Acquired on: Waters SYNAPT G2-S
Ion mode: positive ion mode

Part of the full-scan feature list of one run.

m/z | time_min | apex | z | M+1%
309.937 | 5.53 | 2.5e2 | - | -
112.956 | 5.61 | 8.0e2 | - | -
166.086 | 5.61 | 5.4e2 | - | -
245.894 | 5.61 | 5.3e2 | - | -
261.131 | 5.61 | 4.0e2 | - | -
135.992 | 5.61 | 3.5e2 | - | -
373.145 | 5.66 | 7.8e2 | - | -
237.221 | 5.66 | 6.5e2 | - | -
147.079 | 5.66 | 6.3e2 | - | -
209.190 | 5.66 | 4.2e2 | - | -
137.059 | 5.66 | 3.6e2 | - | -
280.097 | 5.66 | 3.2e2 | - | -
269.135 | 5.74 | 9.9e2 | - | -
209.153 | 5.74 | 7.3e2 | - | -
195.088 | 5.74 | 6.6e2 | - | -
107.086 | 5.74 | 6.4e2 | - | -
236.168 | 5.74 | 5.8e2 | - | -
453.169 | 5.74 | 5.7e2 | - | -
467.187 | 5.74 | 5.6e2 | - | -
119.086 | 5.74 | 5.6e2 | - | -
141.068 | 5.74 | 5.1e2 | - | -
207.111 | 5.74 | 3.1e2 | - | -
431.186 | 5.80 | 9.8e2 | - | -
135.116 | 5.80 | 8.9e2 | - | -
163.112 | 5.80 | 8.4e2 | - | -
121.101 | 5.80 | 8.2e2 | - | -
193.121 | 5.80 | 7.7e2 | - | -
205.122 | 5.80 | 7.0e2 | - | -
175.113 | 5.80 | 5.6e2 | - | -
435.161 | 5.80 | 5.0e2 | - | -
339.178 | 5.80 | 5.0e2 | - | -
161.133 | 5.80 | 4.9e2 | - | -
279.157 | 5.80 | 4.7e2 | - | -
451.186 | 5.80 | 4.6e2 | - | -
413.178 | 5.86 | 6.7e2 | - | -
167.072 | 5.94 | 8.9e2 | - | -
324.054 | 6.08 | 8.8e2 | - | -
485.041 | 6.08 | 4.8e2 | - | -
279.048 | 6.14 | 9.8e2 | - | -
133.012 | 6.14 | 9.2e2 | - | -
165.007 | 6.14 | 8.0e2 | - | -
177.021 | 6.14 | 6.9e2 | - | -
126.921 | 6.22 | 1.0e3 | - | -
203.099 | 6.22 | 9.3e2 | - | -
393.066 | 6.22 | 7.6e2 | - | -
201.048 | 6.22 | 7.6e2 | - | -
309.043 | 6.22 | 6.5e2 | - | -
125.936 | 6.22 | 6.1e2 | - | -
177.056 | 6.28 | 9.7e2 | - | -
141.928 | 6.28 | 9.7e2 | - | -
261.043 | 6.28 | 9.5e2 | - | -
239.068 | 6.28 | 9.2e2 | - | -
149.073 | 6.28 | 8.5e2 | - | -
157.039 | 6.28 | 6.3e2 | - | -
527.036 | 6.28 | 6.2e2 | - | -
209.070 | 6.28 | 6.0e2 | - | -
140.013 | 6.28 | 3.7e2 | - | -
323.054 | 6.34 | 1.0e3 | - | -
245.056 | 6.34 | 1.0e3 | - | -
203.062 | 6.34 | 1.0e3 | - | -
170.028 | 6.34 | 1.0e3 | - | -
235.075 | 6.34 | 8.5e2 | - | -
171.081 | 6.34 | 8.0e2 | - | -
181.000 | 6.34 | 7.1e2 | - | -
185.059 | 6.34 | 6.4e2 | - | -
148.964 | 6.34 | 5.0e2 | - | -
124.915 | 6.34 | 3.6e2 | - | -
175.042 | 6.42 | 1.0e3 | - | -
413.099 | 6.42 | 9.9e2 | - | -
100.917 | 6.42 | 9.6e2 | - | -
233.061 | 6.42 | 7.8e2 | - | -
195.010 | 6.42 | 6.3e2 | - | -
339.043 | 6.42 | 5.5e2 | - | -
429.000 | 6.48 | 7.3e2 | - | -
203.106 | 6.70 | 6.1e2 | - | -
349.036 | 6.70 | 5.6e2 | - | -
105.070 | 6.76 | 9.9e2 | - | -
349.198 | 6.76 | 9.4e2 | - | -
446.288 | 6.76 | 9.1e2 | - | -
247.169 | 6.76 | 7.9e2 | - | -
159.956 | 6.76 | 6.6e2 | - | -
483.219 | 6.76 | 6.3e2 | - | -
140.069 | 6.76 | 6.2e2 | - | -
195.912 | 6.76 | 5.8e2 | - | -
190.933 | 6.76 | 5.2e2 | - | -
165.127 | 6.76 | 4.3e2 | - | -
463.194 | 6.76 | 4.2e2 | - | -
413.265 | 6.82 | 1.0e3 | - | -
401.215 | 6.82 | 9.7e2 | - | -
149.133 | 6.82 | 9.4e2 | - | -
144.992 | 6.82 | 8.2e2 | - | -
273.184 | 6.82 | 7.8e2 | - | -
201.163 | 6.82 | 6.0e2 | - | -
303.195 | 6.82 | 5.9e2 | - | -
391.208 | 6.82 | 5.8e2 | - | -
229.159 | 6.82 | 5.2e2 | - | -
335.220 | 6.82 | 3.4e2 | - | -
114.972 | 6.82 | 2.9e2 | - | -
265.179 | 6.90 | 7.7e2 | - | -
426.190 | 6.90 | 6.7e2 | - | -
